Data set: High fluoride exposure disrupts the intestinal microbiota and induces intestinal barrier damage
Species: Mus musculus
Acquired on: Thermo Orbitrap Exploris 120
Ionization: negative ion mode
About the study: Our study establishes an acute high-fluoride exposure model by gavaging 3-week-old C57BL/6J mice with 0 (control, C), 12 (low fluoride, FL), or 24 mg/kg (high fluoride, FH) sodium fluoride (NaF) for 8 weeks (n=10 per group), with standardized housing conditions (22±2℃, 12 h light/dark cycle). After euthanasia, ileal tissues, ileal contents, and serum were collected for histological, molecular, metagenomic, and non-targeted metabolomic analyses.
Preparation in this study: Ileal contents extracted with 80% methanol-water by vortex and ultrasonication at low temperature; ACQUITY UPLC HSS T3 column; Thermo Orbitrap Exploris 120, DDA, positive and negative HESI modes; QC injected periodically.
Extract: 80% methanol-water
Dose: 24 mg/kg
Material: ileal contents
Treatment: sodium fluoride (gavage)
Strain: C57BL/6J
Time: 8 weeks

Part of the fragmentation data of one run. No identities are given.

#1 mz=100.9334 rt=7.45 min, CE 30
Product m/z	99.925	100.933	100.961
Abund	1.0	100.0	0.8

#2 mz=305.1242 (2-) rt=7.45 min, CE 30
Product m/z	96.960	118.944	160.842	162.933	215.866	305.124	513.290	514.292
Abund	2.5	0.8	0.8	0.6	1.9	100.0	2.0	0.7

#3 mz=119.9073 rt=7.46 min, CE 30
Product m/z	55.053	59.014	116.927	119.907
Abund	1.0	3.6	1.1	100.0

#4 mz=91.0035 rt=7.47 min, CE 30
Product m/z	44.998
Abund	100.0

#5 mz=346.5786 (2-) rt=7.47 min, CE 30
Product m/z	96.960	100.933	116.928	164.895	180.890	181.890	199.851	295.608	296.110	306.601	323.576	337.574	346.578	496.272	512.268	513.271	528.263	529.267
Abund	8.6	28.1	37.9	9.5	41.8	4.3	11.1	23.7	5.7	9.9	4.7	4.3	96.1	8.4	100.0	25.8	21.3	4.0

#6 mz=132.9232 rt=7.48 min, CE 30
Product m/z	100.933	115.920	116.920	132.923
Abund	22.1	100.0	3.9	39.1

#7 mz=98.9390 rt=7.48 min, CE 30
Product m/z	43.967	55.019	58.923	98.939
Abund	0.5	0.9	0.6	100.0

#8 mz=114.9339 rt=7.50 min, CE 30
Product m/z	97.931	99.926	114.934
Abund	1.7	1.1	100.0

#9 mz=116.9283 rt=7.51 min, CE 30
Product m/z	99.926	116.928
Abund	1.5	100.0

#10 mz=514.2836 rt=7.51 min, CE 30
Product m/z	513.277	514.081	514.283	514.482
Abund	0.6	0.7	100.0	0.7

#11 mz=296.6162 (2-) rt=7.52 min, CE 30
Product m/z	96.960	296.616	496.273	497.273
Abund	3.0	100.0	3.0	0.8

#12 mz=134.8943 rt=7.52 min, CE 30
Product m/z	91.912	117.919	134.894
Abund	1.5	0.7	100.0
